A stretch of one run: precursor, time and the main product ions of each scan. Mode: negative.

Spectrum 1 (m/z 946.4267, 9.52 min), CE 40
**S, above 20% of base peak** 914.438 236.861 78.958 156.894
**M, 5-20%** 586.195 140.899 251.850 219.858 139.891 171.881 261.892 652.582 181.926 497.073 543.154 171.952 760.681 267.269

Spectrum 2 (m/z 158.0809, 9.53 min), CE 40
**S, above 20% of base peak** 115.919 116.070
**M, 5-20%** 58.028 158.081 140.070
**W, below 5%** 114.091 98.060 99.924 116.927

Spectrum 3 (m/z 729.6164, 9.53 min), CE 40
**S, above 20% of base peak** 55.712 73.411 148.924 153.388 137.653 239.306 220.615 62.114

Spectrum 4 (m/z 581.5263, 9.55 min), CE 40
**S, above 20% of base peak** 566.454 202.254 297.289 472.536

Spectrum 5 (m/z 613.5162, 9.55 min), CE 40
**S, above 20% of base peak** 61.987
**M, 5-20%** 227.385
**W, below 5%** 130.878 67.593 52.553 59.802 71.854

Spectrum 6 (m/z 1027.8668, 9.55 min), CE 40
**S, above 20% of base peak** 981.849 715.368 338.339 284.002 419.909 194.202 399.781 167.046

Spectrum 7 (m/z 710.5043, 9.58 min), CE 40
**S, above 20% of base peak** 115.919 158.975
**M, 5-20%** 348.045 455.000 273.904

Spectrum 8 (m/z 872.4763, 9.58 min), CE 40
**S, above 20% of base peak** 78.957 194.900 97.930 872.465
**M, 5-20%** 113.925 267.269 177.896 96.959 379.125 528.246 565.039 474.464 868.446 597.295 139.965 178.903 186.004 183.004

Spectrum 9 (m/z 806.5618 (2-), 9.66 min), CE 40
**S, above 20% of base peak** 806.564 328.237 298.283 297.279 327.233
**M, 5-20%** 329.239 299.285 284.248 140.010 283.241 496.332 495.328 746.567 196.037
**W, below 5%** 921.388 987.534 862.068 494.334

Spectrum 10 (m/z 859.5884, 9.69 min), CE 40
**S, above 20% of base peak** 115.919 158.974
**W, below 5%** 69.072

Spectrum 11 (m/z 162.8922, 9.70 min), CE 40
**S, above 20% of base peak** 162.893
**M, 5-20%** 92.994 145.890
**W, below 5%** 142.992 116.920 118.992 91.017 94.993 146.843 121.040 82.027

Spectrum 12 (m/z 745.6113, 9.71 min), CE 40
**S, above 20% of base peak** 699.609 722.617 670.441 406.126 692.542 721.196 289.825 262.132

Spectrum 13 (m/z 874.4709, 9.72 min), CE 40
**S, above 20% of base peak** 78.958 196.895 530.235 874.470 179.891 267.270 99.924
**M, 5-20%** 114.948 115.920 841.400 726.198 163.018 79.869 65.928 256.286 89.116 321.668

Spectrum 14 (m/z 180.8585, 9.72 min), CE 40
**S, above 20% of base peak** 180.858
**M, 5-20%** 163.887 136.982 92.992 164.895
**W, below 5%** 79.956 68.994 132.990 140.995 161.001 94.992 160.985 108.990 99.925 70.078

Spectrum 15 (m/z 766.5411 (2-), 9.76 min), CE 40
**S, above 20% of base peak** 303.233 766.542 283.264
**M, 5-20%** 480.309 706.566 255.234 256.237 140.011 259.245 257.241
**W, below 5%** 669.082 901.370 136.193

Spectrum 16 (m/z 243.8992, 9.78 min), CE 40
**S, above 20% of base peak** 61.987 159.893 197.906 243.900
**M, 5-20%** 200.851 115.919 99.924 100.925
**W, below 5%** 158.892

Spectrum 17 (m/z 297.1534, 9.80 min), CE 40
**S, above 20% of base peak** 297.153 183.011
**M, 5-20%** 197.027
**W, below 5%** 256.984 216.010 228.989 184.019 79.955

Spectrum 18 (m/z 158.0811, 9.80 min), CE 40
**S, above 20% of base peak** 115.919 116.070 58.028
**M, 5-20%** 158.081 114.091 140.071
**W, below 5%** 98.060 116.927 141.889 99.924

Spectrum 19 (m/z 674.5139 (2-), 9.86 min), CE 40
**S, above 20% of base peak** 255.233 674.515
**M, 5-20%** 436.283

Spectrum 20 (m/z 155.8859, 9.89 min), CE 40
**S, above 20% of base peak** 155.886
**M, 5-20%** 139.891 58.028
**W, below 5%** 84.044 113.926 55.952

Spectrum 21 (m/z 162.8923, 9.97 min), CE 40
**S, above 20% of base peak** 162.893
**M, 5-20%** 145.890 92.994
**W, below 5%** 142.991 116.920 118.991 91.018 68.994

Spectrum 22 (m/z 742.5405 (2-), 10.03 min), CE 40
**S, above 20% of base peak** 279.233 742.541 283.265
**M, 5-20%** 140.010
**W, below 5%** 1283.440 1057.868 717.853

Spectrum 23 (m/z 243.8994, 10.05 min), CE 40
**S, above 20% of base peak** 61.987 159.893
**M, 5-20%** 197.906 243.900 200.851 99.924 115.919
**W, below 5%** 100.925

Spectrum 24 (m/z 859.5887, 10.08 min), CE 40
**S, above 20% of base peak** 115.919 158.975
**W, below 5%** 99.924 116.928

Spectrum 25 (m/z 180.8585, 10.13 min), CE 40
**S, above 20% of base peak** 180.858
**M, 5-20%** 163.887 136.983 92.992 164.895 161.001
**W, below 5%** 140.995 68.994 160.985 79.956 94.992

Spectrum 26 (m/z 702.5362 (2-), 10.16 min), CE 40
**S, above 20% of base peak** 702.537 282.252 281.249 256.237 255.233 283.256 257.239
**M, 5-20%** 531.304 140.011 793.194 296.057
**W, below 5%** 101.666 381.895 576.531 1167.527 103.178

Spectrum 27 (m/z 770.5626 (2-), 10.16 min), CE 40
**S, above 20% of base peak** 770.563 306.252 305.249 307.256 283.264 284.268
**M, 5-20%** 285.271 140.011 315.067 510.534 974.796 309.382 233.595 331.684 178.128
**W, below 5%** 171.975 279.234 164.162

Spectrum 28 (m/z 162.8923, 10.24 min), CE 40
**S, above 20% of base peak** 162.893
**M, 5-20%** 92.994 145.889
**W, below 5%** 142.991 116.920 118.992 68.994 119.049 94.993 91.018 65.002 121.040

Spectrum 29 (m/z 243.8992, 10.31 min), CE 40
**S, above 20% of base peak** 61.987 159.893
**M, 5-20%** 200.851 115.919 197.906 243.900 99.924 100.925 158.892
**W, below 5%** 199.851

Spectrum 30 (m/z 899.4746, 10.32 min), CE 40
**S, above 20% of base peak** 78.958 567.241 523.249 807.461 539.243
**M, 5-20%** 521.233 464.314 503.170 732.750 391.723 76.962

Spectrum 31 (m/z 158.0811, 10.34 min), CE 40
**S, above 20% of base peak** 115.919 116.070 58.028
**M, 5-20%** 158.081 114.091 140.071
**W, below 5%** 116.927 141.889 98.060 99.924

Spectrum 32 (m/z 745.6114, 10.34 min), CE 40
**S, above 20% of base peak** 78.957 745.616 626.679 597.237 204.110 65.940 117.124 85.121

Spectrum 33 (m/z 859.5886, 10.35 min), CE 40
**S, above 20% of base peak** 115.919 158.975
**W, below 5%** 99.924 116.927

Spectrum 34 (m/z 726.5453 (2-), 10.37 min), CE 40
**S, above 20% of base peak** 281.248 726.543
**M, 5-20%** 279.232 462.300 140.011
**W, below 5%** 444.286 1212.689 697.322

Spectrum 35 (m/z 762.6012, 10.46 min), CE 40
**S, above 20% of base peak** 61.987

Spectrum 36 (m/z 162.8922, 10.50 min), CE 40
**S, above 20% of base peak** 162.893
**M, 5-20%** 92.994 145.890
**W, below 5%** 142.992 118.991 119.050 91.018 116.920 135.045 68.994 160.095 75.069

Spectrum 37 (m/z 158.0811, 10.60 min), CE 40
**S, above 20% of base peak** 115.919 116.070 58.028
**M, 5-20%** 158.081 140.071 114.091
**W, below 5%** 98.060 141.889 116.927

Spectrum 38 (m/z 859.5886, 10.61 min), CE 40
**S, above 20% of base peak** 115.919 158.975

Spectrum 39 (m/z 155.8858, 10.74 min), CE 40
**S, above 20% of base peak** 155.886
**M, 5-20%** 139.891 84.044 58.028
**W, below 5%** 85.028

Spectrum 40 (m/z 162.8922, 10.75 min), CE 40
**S, above 20% of base peak** 162.893
**M, 5-20%** 92.994 145.890
**W, below 5%** 142.991 118.991 116.920 68.994 118.923 91.017

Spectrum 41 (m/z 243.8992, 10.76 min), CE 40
**S, above 20% of base peak** 61.987 159.893
**M, 5-20%** 197.906 243.900 200.851 115.919 99.924
**W, below 5%** 116.927 100.925

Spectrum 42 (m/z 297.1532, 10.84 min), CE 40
**S, above 20% of base peak** 297.153 183.011
**M, 5-20%** 197.027 62.962
**W, below 5%** 216.010 256.984 184.019 228.990 276.988

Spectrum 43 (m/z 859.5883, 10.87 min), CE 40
**S, above 20% of base peak** 115.919 158.975
**W, below 5%** 116.927

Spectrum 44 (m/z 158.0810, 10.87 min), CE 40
**S, above 20% of base peak** 115.919 116.070 58.028
**M, 5-20%** 158.081 114.091 140.070 141.889
**W, below 5%** 98.060

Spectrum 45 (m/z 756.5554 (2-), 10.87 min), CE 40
**S, above 20% of base peak** 279.233 756.559 297.280
**W, below 5%** 1083.689 1442.090 140.011 626.986 225.929 378.177

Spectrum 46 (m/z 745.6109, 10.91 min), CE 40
**S, above 20% of base peak** 699.606 329.651 402.767 173.090 111.851 228.127 273.033 91.123

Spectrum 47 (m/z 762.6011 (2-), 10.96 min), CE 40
**S, above 20% of base peak** 1484.773 735.880 664.296 1152.167 129.955 106.689 118.363 148.000 198.553

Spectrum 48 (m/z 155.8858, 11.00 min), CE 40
**S, above 20% of base peak** 155.886
**M, 5-20%** 139.891 84.044
**W, below 5%** 58.028 85.028 123.032 57.033 74.984

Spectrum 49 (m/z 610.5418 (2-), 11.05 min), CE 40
**S, above 20% of base peak** 564.536 308.296
**M, 5-20%** 265.253 283.267 1167.757 172.156 86.710 228.521 96.646 182.639 310.002

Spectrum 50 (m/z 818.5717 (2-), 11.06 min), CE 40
**S, above 20% of base peak** 818.572 311.296 327.233 283.243
**M, 5-20%** 508.337 140.011 196.037 1066.806 229.195
**W, below 5%** 1063.034 1477.083 812.931 877.375 324.051 145.395

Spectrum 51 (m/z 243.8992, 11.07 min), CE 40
**S, above 20% of base peak** 61.987 159.893
**M, 5-20%** 197.906 243.900 115.919 200.850 99.924 100.924
**W, below 5%** 200.091

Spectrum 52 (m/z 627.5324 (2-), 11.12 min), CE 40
**S, above 20% of base peak** 658.139 1122.867 365.443 197.510 115.513 91.967 235.527 209.215 205.388

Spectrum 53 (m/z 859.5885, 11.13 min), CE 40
**S, above 20% of base peak** 115.919 158.975
**W, below 5%** 799.602 116.927

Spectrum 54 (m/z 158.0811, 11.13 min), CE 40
**S, above 20% of base peak** 115.919 116.070 58.028
**M, 5-20%** 158.081 114.091 140.070
**W, below 5%** 141.889 98.060 116.927 100.932

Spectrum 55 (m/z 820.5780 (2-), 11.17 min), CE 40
**S, above 20% of base peak** 820.581 312.299 311.296 328.237 327.233
**M, 5-20%** 313.302 329.240 331.265 140.010 1491.754 283.242 789.092 353.149 309.279 597.168 497.328 310.899 226.997

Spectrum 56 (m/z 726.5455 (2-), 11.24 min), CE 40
**S, above 20% of base peak** 279.233 726.546
**M, 5-20%** 464.316
**W, below 5%** 446.304

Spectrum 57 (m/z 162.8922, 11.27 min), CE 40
**S, above 20% of base peak** 162.893
**M, 5-20%** 92.994 145.890
**W, below 5%** 142.991 116.920 118.991 68.994 91.017 135.044 119.049 94.992 119.012

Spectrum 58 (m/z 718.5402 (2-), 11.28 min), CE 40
**S, above 20% of base peak** 255.233 269.249 718.541 283.264
**M, 5-20%** 140.011
**W, below 5%** 480.312 196.037

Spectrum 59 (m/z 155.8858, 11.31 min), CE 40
**S, above 20% of base peak** 155.886
**M, 5-20%** 139.891
**W, below 5%** 58.028 84.044 85.028 123.032 61.987 134.822

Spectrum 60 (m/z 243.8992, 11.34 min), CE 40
**S, above 20% of base peak** 61.987 159.893 197.906
**M, 5-20%** 243.900 200.851 99.924
**W, below 5%** 115.919 100.924

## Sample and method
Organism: Mus musculus
Instrument: Thermo Q Exactive Plus Orbitrap
Preparation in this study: Heart tissue two-phase lipid extraction, dried and resuspended in acetonitrile/isopropanol/water. CSH C18 UHPLC, Q Exactive Plus, positive and negative ESI, full MS plus data-dependent MS/MS.
Sample: genotype: cardiomyocyte-specific Fgf21 knockout (aMHC-Cre); material: heart; treatment: transverse aortic constriction; time: 8 weeks post-surgery; method: negative ion mode, reversed phase C18
Study: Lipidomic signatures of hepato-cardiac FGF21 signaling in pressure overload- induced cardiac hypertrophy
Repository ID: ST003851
